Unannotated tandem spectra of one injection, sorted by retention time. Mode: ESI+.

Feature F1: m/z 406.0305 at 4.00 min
	95.9232 -> 22
	103.0546 -> 24
	106.0624 -> 22
	122.0008 -> 28
	130.0644 -> 100
	131.0640 -> 26
	135.0433 -> 55
	160.0558 -> 22
	161.0342 -> 21
	175.0665 -> 21
	182.0848 -> 19
	201.0682 -> 29
	202.0674 -> 31
	255.0863 -> 16
	257.1188 -> 19
	267.1944 -> 21
	272.1031 -> 10
	273.0932 -> 20
	284.1274 -> 31
	309.0048 -> 24
	329.3152 -> 13
	338.9814 -> 20
	341.2312 -> 25
	354.9171 -> 18
	360.1254 -> 23

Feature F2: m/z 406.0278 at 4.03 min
	107.0496 -> 30
	107.9668 -> 24
	122.0689 -> 23
	128.0466 -> 27
	130.0659 -> 100
	131.0868 -> 27
	134.9799 -> 24
	152.0719 -> 39
	158.0553 -> 62
	159.9249 -> 25
	163.0686 -> 23
	171.0711 -> 13
	184.0452 -> 31
	184.9133 -> 23
	201.0685 -> 23
	213.0627 -> 22
	214.0836 -> 33
	233.9839 -> 14
	242.9362 -> 11
	264.8701 -> 26
	265.9498 -> 33
	267.1651 -> 33
	292.8962 -> 29
	337.4002 -> 35
	337.9195 -> 27
	347.0907 -> 36

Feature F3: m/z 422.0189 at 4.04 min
	139.0051 -> 29
	146.0645 -> 27
	156.9438 -> 20
	160.9196 -> 20
	171.1362 -> 36
	173.0421 -> 20
	174.9375 -> 22
	175.0744 -> 10
	190.0386 -> 31
	217.0600 -> 100
	219.0803 -> 27
	233.0654 -> 20
	242.0715 -> 15
	249.9376 -> 10
	271.0653 -> 19
	272.9935 -> 27
	276.0785 -> 23
	276.9406 -> 34
	282.9176 -> 19
	296.2027 -> 8
	302.0404 -> 16
	329.1490 -> 21
	342.9577 -> 29
	360.2765 -> 30
	365.1433 -> 24

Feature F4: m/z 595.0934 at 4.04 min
	115.0869 -> 76
	148.0817 -> 54
	148.9573 -> 74
	156.1370 -> 74
	176.1082 -> 57
	196.0584 -> 96
	212.1399 -> 69
	215.0515 -> 78
	218.0799 -> 52
	218.1181 -> 52
	223.0842 -> 87
	224.9370 -> 65
	231.1068 -> 43
	275.1451 -> 61
	312.9532 -> 87
	349.1442 -> 46
	360.8433 -> 52
	379.0053 -> 59
	388.8871 -> 65
	408.8230 -> 69
	420.2049 -> 59
	428.8985 -> 57
	452.9598 -> 74
	528.6212 -> 100
	543.3840 -> 89
	548.8210 -> 48
	568.2507 -> 54
	586.2390 -> 70

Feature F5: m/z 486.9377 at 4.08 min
	124.0694 -> 27
	131.0504 -> 21
	146.0625 -> 36
	147.0715 -> 33
	147.1002 -> 24
	148.0746 -> 23
	149.0730 -> 24
	158.0629 -> 33
	160.0735 -> 27
	170.0211 -> 22
	173.0500 -> 19
	173.0905 -> 34
	184.8887 -> 22
	187.8829 -> 21
	188.0439 -> 19
	189.1016 -> 100
	190.1078 -> 33
	191.0855 -> 23
	236.9556 -> 21
	252.9200 -> 22
	268.8367 -> 19
	281.8844 -> 23
	291.1246 -> 30
	312.0211 -> 23
	406.1436 -> 24
	408.1555 -> 26
	409.8340 -> 21
	485.0687 -> 77

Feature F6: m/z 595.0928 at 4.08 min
	97.9927 -> 44
	146.0592 -> 48
	160.0760 -> 49
	189.1043 -> 47
	203.9703 -> 47
	218.0835 -> 53
	256.8728 -> 42
	267.0872 -> 40
	284.8326 -> 40
	310.8761 -> 47
	335.1377 -> 52
	337.1628 -> 60
	360.8701 -> 48
	365.1321 -> 38
	377.1514 -> 100
	378.1489 -> 51
	393.3193 -> 64
	405.1508 -> 52
	406.1476 -> 45
	418.4609 -> 47
	420.2000 -> 63
	421.1972 -> 49
	448.1948 -> 44
	460.8644 -> 38
	496.0555 -> 44
	496.1132 -> 53
	507.9839 -> 55
	567.2628 -> 56

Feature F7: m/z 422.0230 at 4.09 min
	146.0588 -> 30
	148.8894 -> 6
	150.0257 -> 9
	158.0679 -> 7
	160.9863 -> 8
	162.8884 -> 6
	175.0877 -> 7
	177.1081 -> 10
	181.0283 -> 11
	188.0739 -> 9
	202.0845 -> 11
	210.9359 -> 6
	217.0598 -> 100
	218.0597 -> 8
	219.0658 -> 8
	252.0535 -> 11
	255.8977 -> 7
	289.1617 -> 7
	296.0624 -> 8
	310.1326 -> 7
	331.2165 -> 7
	345.1988 -> 8
	388.0558 -> 8

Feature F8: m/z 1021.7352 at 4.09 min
	459.8609 -> 41
	466.1003 -> 28
	495.3598 -> 48
	507.0428 -> 33
	508.0736 -> 34
	509.0495 -> 40
	540.6970 -> 47
	617.2333 -> 46
	628.8578 -> 29
	661.4049 -> 50
	672.2283 -> 51
	685.7741 -> 53
	701.0140 -> 32
	705.5901 -> 47
	740.7399 -> 30
	751.7931 -> 33
	757.4900 -> 53
	764.8698 -> 44
	772.7611 -> 41
	773.2204 -> 31
	774.8594 -> 47
	803.7549 -> 28
	807.1157 -> 40
	894.0378 -> 46
	899.5150 -> 34
	942.3397 -> 30
	944.0037 -> 100
	944.9564 -> 37

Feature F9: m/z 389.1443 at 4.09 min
	97.0669 -> 82
	160.0962 -> 63
	181.0551 -> 100
	184.9834 -> 88
	233.0626 -> 80
	242.1615 -> 88
	303.0723 -> 64
	304.8280 -> 54
	374.1778 -> 63

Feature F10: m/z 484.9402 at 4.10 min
	109.0530 -> 8
	117.0424 -> 7
	120.9436 -> 7
	129.9545 -> 7
	132.0617 -> 8
	146.0616 -> 21
	147.0670 -> 33
	148.0779 -> 9
	162.0877 -> 8
	163.1027 -> 10
	172.0748 -> 12
	173.0829 -> 18
	180.9656 -> 8
	181.8594 -> 9
	188.9674 -> 8
	189.1016 -> 100
	190.1050 -> 13
	191.0854 -> 7
	191.1126 -> 7
	191.1315 -> 9
	203.1213 -> 18
	206.8913 -> 7
	231.1163 -> 9
	232.1186 -> 8
	236.9464 -> 7
	239.9644 -> 8
	373.1851 -> 8
	409.1331 -> 9

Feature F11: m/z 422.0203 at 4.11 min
	106.0707 -> 23
	106.8736 -> 4
	107.1413 -> 10
	112.8983 -> 19
	123.0406 -> 13
	131.0595 -> 17
	135.0447 -> 8
	146.0606 -> 22
	147.0639 -> 17
	148.0915 -> 10
	149.0205 -> 14
	157.1883 -> 20
	160.0735 -> 11
	164.9242 -> 15
	165.2080 -> 16
	193.9934 -> 16
	201.9430 -> 11
	212.9524 -> 17
	216.8444 -> 13
	217.0174 -> 15
	217.0596 -> 100
	218.0634 -> 15
	293.1178 -> 7
	295.1966 -> 13
	318.3882 -> 18
	362.8841 -> 13
	376.2595 -> 11
	419.2836 -> 14

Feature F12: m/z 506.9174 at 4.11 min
	154.9878 -> 78
	163.0103 -> 86
	183.2361 -> 10
	191.0222 -> 70
	195.9080 -> 10
	202.0166 -> 70
	211.0804 -> 60
	214.0954 -> 76
	254.0956 -> 80
	268.8497 -> 94
	303.1415 -> 90
	310.8514 -> 82
	378.7731 -> 46
	385.0349 -> 62
	390.2150 -> 100
	397.7960 -> 72
	405.2536 -> 66
	427.8030 -> 92
	485.1583 -> 64
	505.2109 -> 60

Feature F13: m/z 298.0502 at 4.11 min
	117.0596 -> 57
	134.0613 -> 24
	142.0628 -> 18
	146.0616 -> 51
	146.9529 -> 35
	148.0769 -> 40
	157.8678 -> 38
	159.0377 -> 51
	160.0508 -> 66
	160.0792 -> 100
	171.0790 -> 44
	173.0788 -> 54
	188.0793 -> 60
	189.1017 -> 49
	190.9259 -> 38
	201.1293 -> 54
	202.9256 -> 16
	203.1298 -> 65
	211.1006 -> 72
	218.0829 -> 54
	225.0983 -> 50
	225.2207 -> 18
	226.1591 -> 41
	281.1396 -> 39

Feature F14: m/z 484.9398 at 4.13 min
	134.0597 -> 9
	146.0611 -> 40
	147.0659 -> 10
	160.0756 -> 19
	162.0879 -> 4
	163.0985 -> 7
	173.0829 -> 15
	188.0479 -> 5
	188.0685 -> 6
	189.1013 -> 100
	190.1052 -> 23
	232.1203 -> 7
	264.9545 -> 5
	266.9639 -> 6
	268.9640 -> 6
	406.1468 -> 5

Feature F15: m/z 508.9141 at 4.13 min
	115.1403 -> 15
	132.0365 -> 15
	140.0796 -> 16
	159.0955 -> 19
	196.1449 -> 13
	199.0882 -> 8
	200.8020 -> 21
	211.0800 -> 32
	212.0937 -> 15
	230.1035 -> 13
	239.0035 -> 18
	251.1286 -> 6
	254.0957 -> 13
	273.1154 -> 10
	341.9782 -> 14
	343.0058 -> 14
	358.7550 -> 8
	361.1801 -> 12
	415.8593 -> 5
	429.1337 -> 19
	442.9266 -> 10
	485.0663 -> 13
	489.0017 -> 11
	498.3943 -> 8
	505.0992 -> 8
	506.2852 -> 12
	506.3524 -> 14
	507.0487 -> 100

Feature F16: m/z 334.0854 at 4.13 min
	107.0136 -> 39
	107.0630 -> 74
	119.0534 -> 36
	120.0697 -> 58
	133.0389 -> 37
	146.0977 -> 58
	147.0539 -> 50
	147.0905 -> 30
	156.9165 -> 9
	159.0302 -> 20
	163.1190 -> 100
	165.1262 -> 28
	179.0445 -> 29
	189.1008 -> 38
	195.8969 -> 25
	214.8941 -> 50
	230.8105 -> 52
	232.0276 -> 28
	254.8513 -> 43
	271.0275 -> 47
	309.1590 -> 30

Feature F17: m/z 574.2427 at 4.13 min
	107.8945 -> 54
	112.0779 -> 54
	112.0838 -> 63
	113.0824 -> 34
	120.0718 -> 42
	121.0647 -> 44
	172.0383 -> 49
	183.1419 -> 41
	185.9401 -> 38
	211.1437 -> 100
	237.1609 -> 32
	238.1611 -> 51
	273.0463 -> 35
	298.0279 -> 45
	301.2042 -> 41
	316.0629 -> 44
	348.2283 -> 77
	350.2349 -> 43
	355.0524 -> 37
	379.9709 -> 46
	433.4612 -> 51
	450.8489 -> 42
	461.3121 -> 37
	484.2820 -> 32
	509.0295 -> 32
	509.0609 -> 71
	511.0657 -> 44
	525.0128 -> 34

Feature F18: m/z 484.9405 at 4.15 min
	134.0599 -> 9
	146.0598 -> 41
	147.0659 -> 21
	148.0732 -> 7
	160.0757 -> 19
	172.0761 -> 4
	173.0826 -> 21
	189.1021 -> 100
	190.1053 -> 16
	231.1104 -> 5
	232.1167 -> 5
	266.9622 -> 7
	268.9637 -> 5

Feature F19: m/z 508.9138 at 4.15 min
	114.8394 -> 10
	189.0985 -> 9
	211.0817 -> 16
	212.0878 -> 8
	235.9762 -> 7
	246.8825 -> 6
	254.1004 -> 8
	260.0115 -> 7
	279.8929 -> 9
	287.2527 -> 8
	296.9020 -> 7
	306.3448 -> 8
	317.1288 -> 9
	327.8578 -> 12
	364.0376 -> 7
	372.1670 -> 9
	381.8431 -> 8
	388.9658 -> 7
	406.1275 -> 12
	409.4552 -> 13
	419.1002 -> 10
	428.1241 -> 10
	428.8781 -> 9
	437.0237 -> 7
	452.4561 -> 8
	506.9212 -> 7
	507.0555 -> 100
	507.3022 -> 7

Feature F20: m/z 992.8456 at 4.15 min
	507.0506 -> 100
	508.0531 -> 31
	509.0498 -> 75
	510.0533 -> 30
	511.0513 -> 6

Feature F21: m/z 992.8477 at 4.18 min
	507.0512 -> 100
	508.0534 -> 28
	509.0501 -> 93
	510.0526 -> 30
	511.0484 -> 6

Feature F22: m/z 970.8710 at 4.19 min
	162.0511 -> 13
	226.9594 -> 11
	232.1198 -> 11
	261.0844 -> 10
	317.3840 -> 13
	341.2755 -> 11
	390.1364 -> 12
	396.4316 -> 13
	431.7928 -> 11
	435.8885 -> 11
	455.1567 -> 11
	484.9158 -> 12
	485.0179 -> 11
	485.0684 -> 65
	486.0770 -> 15
	487.0691 -> 100
	488.0715 -> 32
	489.0729 -> 11
	507.0520 -> 23
	507.1009 -> 11
	509.0504 -> 20
	510.0443 -> 19
	515.5746 -> 11
	522.5393 -> 13
	534.1083 -> 12
	571.0155 -> 15
	620.9669 -> 12
	656.0361 -> 13

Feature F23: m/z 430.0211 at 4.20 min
	97.9355 -> 41
	98.9822 -> 44
	103.0547 -> 86
	107.0507 -> 24
	121.0837 -> 39
	137.0621 -> 38
	146.0568 -> 30
	147.0470 -> 36
	157.0237 -> 29
	160.0684 -> 38
	189.0988 -> 28
	236.9801 -> 43
	238.9665 -> 32
	239.0773 -> 38
	243.0449 -> 36
	244.1383 -> 30
	245.0908 -> 37
	260.1716 -> 45
	280.0095 -> 41
	296.0990 -> 69
	297.0846 -> 100
	298.0931 -> 29
	299.0801 -> 31
	313.1963 -> 45
	339.2307 -> 45
	344.0935 -> 34
	351.9316 -> 30
	387.1662 -> 37

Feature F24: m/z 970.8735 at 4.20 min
	146.0589 -> 10
	189.0979 -> 21
	190.1128 -> 14
	372.4051 -> 11
	435.4607 -> 14
	462.9731 -> 9
	483.2820 -> 9
	484.2381 -> 13
	485.0697 -> 100
	486.0610 -> 37
	486.0854 -> 25
	486.7860 -> 10
	486.9704 -> 11
	487.0688 -> 85
	487.1392 -> 11
	488.0687 -> 35
	507.0547 -> 17
	508.0662 -> 25
	509.0488 -> 13
	514.0439 -> 11
	523.0400 -> 9
	565.0295 -> 13
	643.7277 -> 11
	671.0005 -> 11
	720.9456 -> 14
	727.2491 -> 12
	770.0634 -> 9
	782.2617 -> 11

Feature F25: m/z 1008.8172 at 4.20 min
	110.9004 -> 23
	156.8865 -> 25
	260.3261 -> 22
	276.1100 -> 26
	394.0892 -> 27
	406.9300 -> 22
	452.1232 -> 25
	496.1618 -> 25
	507.0577 -> 62
	508.0616 -> 24
	509.0478 -> 22
	509.0937 -> 36
	519.0059 -> 26
	523.0247 -> 100
	523.9416 -> 24
	524.8212 -> 23
	525.0236 -> 99
	526.0215 -> 43
	526.0540 -> 22
	527.0252 -> 36
	599.5074 -> 29
	641.0340 -> 22
	708.4741 -> 22
	761.5486 -> 22
	761.6860 -> 28
	792.0165 -> 22
	916.2336 -> 22
	934.1705 -> 29

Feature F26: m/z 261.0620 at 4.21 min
	132.0845 -> 59
	136.9339 -> 22
	139.0380 -> 72
	143.0276 -> 95
	156.8940 -> 100
	158.0579 -> 64
	168.8424 -> 52
	204.9948 -> 71
	216.0363 -> 47
	234.9501 -> 90
	241.0244 -> 52
	257.0897 -> 66

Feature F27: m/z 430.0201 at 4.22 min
	103.0567 -> 10
	120.0827 -> 10
	129.0282 -> 11
	130.0635 -> 9
	131.8696 -> 8
	189.0988 -> 15
	197.0966 -> 12
	198.0197 -> 11
	213.8159 -> 12
	214.0522 -> 11
	228.0702 -> 10
	241.0217 -> 12
	257.0969 -> 9
	260.9333 -> 11
	267.1262 -> 9
	277.0491 -> 14
	292.0387 -> 12
	296.1016 -> 41
	297.0830 -> 100
	298.0870 -> 27
	298.1310 -> 11
	332.1095 -> 13
	334.0709 -> 9
	337.0824 -> 9
	357.1367 -> 9
	402.1106 -> 14
	411.3583 -> 9
	420.1154 -> 13

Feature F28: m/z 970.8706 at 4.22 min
	160.0732 -> 11
	165.8610 -> 9
	232.1185 -> 14
	355.0636 -> 11
	356.2760 -> 11
	452.0957 -> 9
	474.6596 -> 10
	485.0685 -> 44
	486.0753 -> 68
	487.0672 -> 100
	488.0726 -> 21
	505.0365 -> 9
	507.0438 -> 12
	507.1049 -> 12
	508.0450 -> 10
	512.0244 -> 10
	513.6244 -> 13
	548.8167 -> 14
	593.6741 -> 16
	609.9566 -> 11
	686.0503 -> 9
	728.6292 -> 11
	766.9627 -> 10
	767.8614 -> 9
	821.9291 -> 9
	838.9052 -> 9
	921.7602 -> 12
	922.2316 -> 13

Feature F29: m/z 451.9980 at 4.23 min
	105.0360 -> 27
	121.0640 -> 25
	173.8888 -> 27
	175.0007 -> 32
	181.9936 -> 25
	202.1241 -> 21
	223.0397 -> 19
	224.0574 -> 23
	233.0291 -> 27
	235.0569 -> 25
	247.0415 -> 100
	251.9650 -> 23
	256.8058 -> 22
	257.0929 -> 27
	275.0495 -> 22
	281.0791 -> 36
	291.1041 -> 30
	313.1154 -> 40
	316.0806 -> 21
	319.0989 -> 30
	334.0891 -> 29
	335.1012 -> 38
	336.0856 -> 28
	337.0970 -> 33
	339.2377 -> 44
	343.1680 -> 37
	396.0989 -> 21
	408.1153 -> 23

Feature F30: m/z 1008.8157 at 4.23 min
	309.8732 -> 18
	408.1266 -> 19
	441.2109 -> 30
	486.0706 -> 25
	507.0331 -> 37
	508.0107 -> 17
	509.0440 -> 29
	523.0278 -> 100
	524.0297 -> 44
	525.0189 -> 72
	526.0188 -> 23
	548.5555 -> 17
	598.7476 -> 23
	604.0284 -> 25
	604.1703 -> 25
	617.9207 -> 27
	618.0692 -> 18
	670.9954 -> 18
	705.8914 -> 17
	721.9507 -> 21
	732.8795 -> 20
	776.1895 -> 27
	779.2643 -> 21
	940.2269 -> 26
	950.1392 -> 22
	956.5608 -> 21
	1005.2073 -> 18
	1005.9454 -> 28

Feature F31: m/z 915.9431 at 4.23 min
	139.1483 -> 13
	279.9429 -> 17
	321.8245 -> 11
	342.0407 -> 18
	344.7737 -> 13
	352.1855 -> 15
	402.1266 -> 12
	409.1251 -> 12
	430.1362 -> 19
	479.0187 -> 13
	487.0847 -> 17
	506.9123 -> 18
	507.0497 -> 90
	508.0561 -> 50
	509.0455 -> 100
	510.0544 -> 42
	511.0611 -> 18
	514.5585 -> 17
	545.9622 -> 13
	562.1096 -> 14
	565.9429 -> 17
	605.9523 -> 12
	638.8540 -> 12
	641.1550 -> 13
	678.0373 -> 14
	686.4048 -> 16
	777.7427 -> 14
	789.9961 -> 32

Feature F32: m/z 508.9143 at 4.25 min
	168.0424 -> 6
	211.0800 -> 20
	212.0850 -> 12
	214.1104 -> 5
	220.0210 -> 5
	229.1007 -> 6
	238.1026 -> 7
	238.2899 -> 4
	254.1025 -> 5
	255.0512 -> 4
	257.0895 -> 5
	259.0302 -> 5
	266.9179 -> 4
	275.0988 -> 4
	277.0564 -> 4
	277.7293 -> 4
	301.0899 -> 4
	317.3129 -> 5
	358.0548 -> 5
	360.0648 -> 4
	364.0449 -> 5
	418.1023 -> 4
	478.2693 -> 5
	480.9717 -> 5
	506.0385 -> 5
	507.0512 -> 100

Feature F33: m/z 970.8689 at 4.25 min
	147.0673 -> 4
	189.1003 -> 9
	466.1385 -> 4
	485.0688 -> 95
	486.0718 -> 20
	487.0676 -> 100
	488.0714 -> 31
	489.0717 -> 6
	509.0472 -> 7

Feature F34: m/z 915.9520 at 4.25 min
	174.0567 -> 4
	235.1360 -> 4
	238.9540 -> 8
	252.1955 -> 4
	258.1788 -> 5
	259.9279 -> 5
	297.0822 -> 4
	311.9329 -> 4
	335.2612 -> 5
	364.0222 -> 4
	384.1682 -> 5
	430.1330 -> 7
	431.1486 -> 5
	438.7767 -> 5
	486.0711 -> 6
	488.1082 -> 5
	506.0563 -> 5
	506.4683 -> 4
	507.0515 -> 85
	508.0528 -> 21
	509.0508 -> 100
	510.0508 -> 31
	511.0607 -> 12
	534.2000 -> 4
	565.9601 -> 8
	677.9833 -> 7
	711.6078 -> 4
	789.9671 -> 10

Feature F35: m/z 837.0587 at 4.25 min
	121.0617 -> 10
	131.9358 -> 11
	157.0261 -> 8
	173.0813 -> 9
	197.0908 -> 12
	246.0762 -> 8
	262.1595 -> 9
	290.0827 -> 8
	296.0966 -> 10
	297.0863 -> 35
	298.0852 -> 9
	306.3411 -> 12
	332.9366 -> 8
	419.4259 -> 11
	425.9810 -> 7
	430.1347 -> 100
	431.1360 -> 21
	432.1416 -> 26
	433.1377 -> 8
	445.1364 -> 9
	497.0440 -> 8
	507.0229 -> 9
	507.0679 -> 9
	509.0585 -> 31
	510.0818 -> 10
	523.0350 -> 9
	588.0266 -> 8
	807.9950 -> 8

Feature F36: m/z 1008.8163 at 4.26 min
	176.8696 -> 27
	293.0529 -> 17
	399.4368 -> 20
	452.1071 -> 18
	460.4624 -> 14
	480.1689 -> 17
	487.0843 -> 20
	493.1072 -> 15
	506.7819 -> 15
	508.0539 -> 27
	509.0486 -> 28
	510.0523 -> 18
	511.1012 -> 19
	520.9797 -> 17
	521.8705 -> 18
	522.5618 -> 18
	523.0266 -> 100
	524.0236 -> 29
	525.0220 -> 86
	526.0285 -> 51
	527.0062 -> 23
	531.0720 -> 18
	692.0367 -> 19
	753.0916 -> 30
	766.0849 -> 16
	875.2427 -> 14
	881.2706 -> 24
	903.1948 -> 15

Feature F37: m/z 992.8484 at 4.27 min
	507.0521 -> 99
	508.0547 -> 24
	509.0504 -> 100
	510.0542 -> 23

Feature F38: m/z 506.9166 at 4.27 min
	109.9946 -> 33
	148.0744 -> 36
	160.0054 -> 32
	168.0430 -> 40
	189.1047 -> 65
	198.0559 -> 38
	211.0851 -> 100
	212.0856 -> 81
	213.1001 -> 47
	222.0479 -> 31
	224.9876 -> 38
	228.0820 -> 31
	237.2067 -> 33
	248.0062 -> 32
	262.0112 -> 34
	277.0498 -> 37
	280.0126 -> 37
	281.0126 -> 31
	330.8055 -> 34
	353.8752 -> 35
	365.0620 -> 62
	366.0724 -> 32
	368.0659 -> 34
	400.3561 -> 38
	496.4895 -> 33
	499.6609 -> 31
	504.0489 -> 31
	504.5292 -> 36

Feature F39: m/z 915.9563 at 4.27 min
	257.9294 -> 5
	298.0948 -> 5
	329.9655 -> 6
	330.9677 -> 5
	402.1023 -> 5
	405.2693 -> 5
	417.0001 -> 6
	420.1109 -> 5
	430.1407 -> 13
	431.1352 -> 6
	453.9429 -> 5
	466.3533 -> 5
	485.0527 -> 5
	487.0884 -> 5
	497.7453 -> 7
	497.7941 -> 5
	505.0182 -> 6
	507.0502 -> 100
	508.0550 -> 18
	509.0490 -> 97
	509.1099 -> 6
	510.0513 -> 22
	514.0435 -> 6
	515.0864 -> 5
	657.9479 -> 5
	769.9689 -> 5
	776.6823 -> 6
	789.9664 -> 7

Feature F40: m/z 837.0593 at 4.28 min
	143.0727 -> 8
	153.0192 -> 7
	197.0852 -> 8
	203.0842 -> 7
	268.1581 -> 8
	285.0876 -> 9
	296.0973 -> 21
	296.1615 -> 9
	297.0842 -> 43
	298.0975 -> 9
	351.2223 -> 8
	363.8209 -> 8
	383.8951 -> 9
	420.1150 -> 9
	430.1368 -> 100
	431.1397 -> 40
	432.1418 -> 12
	433.2227 -> 8
	488.1038 -> 8
	505.0316 -> 11
	508.1000 -> 10
	509.0420 -> 17
	510.0424 -> 14
	517.5193 -> 9
	525.0442 -> 8
	569.0289 -> 7
	587.5889 -> 7
	683.7111 -> 8

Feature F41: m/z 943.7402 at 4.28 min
	140.0842 -> 23
	211.0860 -> 33
	321.8206 -> 29
	322.1742 -> 24
	406.4922 -> 23
	451.4910 -> 23
	452.6971 -> 22
	454.0489 -> 34
	454.1295 -> 32
	455.2228 -> 100
	456.2308 -> 60
	456.2781 -> 27
	457.2205 -> 29
	460.5649 -> 22
	461.2913 -> 26
	461.3212 -> 22
	499.0516 -> 24
	504.0391 -> 30
	507.0503 -> 25
	508.0491 -> 32
	509.0416 -> 86
	510.0516 -> 40
	511.0517 -> 29
	523.5768 -> 25
	669.1608 -> 24
	875.2100 -> 22
	877.2405 -> 26
	926.0606 -> 23

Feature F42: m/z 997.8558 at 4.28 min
	507.0518 -> 17
	508.0557 -> 16
	509.0499 -> 100
	510.0524 -> 32
	511.0536 -> 10

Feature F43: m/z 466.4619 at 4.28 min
	106.0624 -> 33
	109.0511 -> 32
	110.0238 -> 33
	132.0433 -> 37
	146.0591 -> 100
	189.1123 -> 53
	190.1072 -> 39
	221.1442 -> 43
	234.0387 -> 43
	246.0262 -> 43
	253.2871 -> 38
	259.0421 -> 43
	260.0145 -> 43
	277.0498 -> 63
	295.0610 -> 44
	331.2175 -> 32
	374.0836 -> 41
	384.1174 -> 33
	385.1049 -> 38
	388.1495 -> 48
	392.0829 -> 41
	395.0812 -> 32
	402.1079 -> 49
	404.1269 -> 40
	410.1073 -> 35
	411.1077 -> 37
	449.1850 -> 34
	464.1039 -> 37

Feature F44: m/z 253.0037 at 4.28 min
	103.0586 -> 33
	106.0603 -> 38
	107.0444 -> 36
	121.0266 -> 12
	126.0590 -> 25
	130.0647 -> 100
	132.0834 -> 38
	135.0423 -> 50
	145.0410 -> 41
	148.0335 -> 50
	152.9995 -> 61
	158.0552 -> 51
	158.9774 -> 20
	160.0733 -> 49
	167.9358 -> 42
	170.9851 -> 63
	184.0100 -> 27
	187.0652 -> 27
	197.0265 -> 53
	202.0220 -> 27
	214.0166 -> 53
	216.9468 -> 36
	220.0280 -> 47
	225.0414 -> 35
	233.0319 -> 33
	236.0464 -> 36
	241.0352 -> 34
	242.0188 -> 43

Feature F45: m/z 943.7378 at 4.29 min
	165.0316 -> 22
	287.9108 -> 16
	318.1468 -> 13
	398.0898 -> 12
	427.3833 -> 10
	452.1175 -> 12
	453.1380 -> 11
	455.2237 -> 100
	456.2268 -> 44
	457.2227 -> 20
	507.0463 -> 48
	508.0463 -> 12
	508.0661 -> 15
	509.0572 -> 52
	510.0562 -> 11
	522.1437 -> 12
	598.1536 -> 14
	728.0276 -> 13
	757.8788 -> 10
	820.8909 -> 12
	860.1883 -> 10
	875.2198 -> 14
	881.2567 -> 13
	881.3126 -> 10
	883.2516 -> 10
	907.8910 -> 13
	914.1564 -> 10
	938.0922 -> 10

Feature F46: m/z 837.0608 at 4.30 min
	230.1608 -> 4
	232.0518 -> 6
	257.0941 -> 5
	257.1061 -> 6
	277.6997 -> 5
	279.7398 -> 5
	285.0749 -> 5
	296.1048 -> 5
	297.0871 -> 27
	298.0860 -> 7
	299.0876 -> 5
	323.0073 -> 8
	334.0964 -> 4
	367.3526 -> 10
	379.8546 -> 7
	386.1018 -> 4
	421.0950 -> 5
	430.1337 -> 100
	431.1420 -> 19
	432.1464 -> 12
	433.1422 -> 5
	446.1030 -> 5
	507.0523 -> 10
	539.5497 -> 6
	566.8808 -> 5
	639.1509 -> 4
	693.9863 -> 5
	708.6384 -> 6

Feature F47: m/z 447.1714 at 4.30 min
	147.9849 -> 100
	172.9505 -> 73
	202.0449 -> 80
	207.9260 -> 10
	235.0050 -> 59
	238.1151 -> 61
	238.9758 -> 76
	278.0680 -> 73
	317.0905 -> 57
	331.0693 -> 39
	334.0927 -> 84
	366.0720 -> 98
	420.1276 -> 33
	443.8234 -> 59

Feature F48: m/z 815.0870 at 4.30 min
	187.0889 -> 8
	187.8174 -> 4
	203.0808 -> 6
	215.0812 -> 8
	257.0913 -> 100
	258.0949 -> 14
	259.1020 -> 4
	361.7666 -> 5
	362.1467 -> 10
	408.1519 -> 8
	409.1603 -> 7
	452.1260 -> 5

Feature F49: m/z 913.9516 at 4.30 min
	200.7851 -> 19
	247.0483 -> 14
	250.0290 -> 13
	298.1000 -> 17
	302.2032 -> 18
	392.7037 -> 15
	430.1441 -> 40
	431.1411 -> 16
	432.1321 -> 14
	432.1776 -> 15
	441.9554 -> 14
	475.0890 -> 16
	504.2898 -> 14
	507.0480 -> 100
	508.0457 -> 42
	509.0537 -> 78
	509.1193 -> 14
	509.6599 -> 13
	510.0501 -> 40
	558.1248 -> 16
	559.1220 -> 13
	589.5690 -> 14
	655.1394 -> 14
	698.9919 -> 16
	712.1235 -> 16
	779.1421 -> 14
	808.2015 -> 13
	853.2387 -> 16

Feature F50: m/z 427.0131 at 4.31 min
	106.0667 -> 10
	130.0625 -> 28
	131.0755 -> 9
	175.0876 -> 8
	187.0864 -> 24
	203.0745 -> 12
	204.0819 -> 10
	215.0808 -> 13
	220.0241 -> 23
	231.2673 -> 8
	241.0297 -> 20
	245.0298 -> 8
	257.0912 -> 24
	259.0342 -> 9
	277.0452 -> 25
	293.0907 -> 9
	295.0538 -> 27
	296.0641 -> 9
	296.1001 -> 39
	297.0824 -> 100
	302.0980 -> 10
	313.0692 -> 16
	338.1136 -> 8
	345.0620 -> 9
	392.0887 -> 11
	402.1116 -> 9
	410.1361 -> 9
	412.1054 -> 9

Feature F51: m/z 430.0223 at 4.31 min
	106.0666 -> 12
	121.0656 -> 9
	122.0690 -> 6
	131.0670 -> 5
	187.0856 -> 10
	197.0930 -> 12
	203.0812 -> 5
	203.0997 -> 5
	215.0833 -> 7
	234.0419 -> 5
	241.0266 -> 8
	257.0933 -> 20
	258.0924 -> 9
	259.0369 -> 19
	281.0442 -> 8
	285.0844 -> 10
	296.1000 -> 37
	297.0847 -> 100
	297.1559 -> 5
	298.0383 -> 6
	298.0884 -> 13
	313.0660 -> 6
	331.0586 -> 6
	386.1332 -> 6
	392.0907 -> 6
	403.1071 -> 6
	410.1008 -> 6
	420.1237 -> 7

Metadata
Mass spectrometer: maXis
Sample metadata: method: Bruker maXis qTOF, positive ESI, C18 reversed phase LC-MS/MS; run type: standard; material: natural product library compound MLS001141366
Study: NIH Natural Products Library
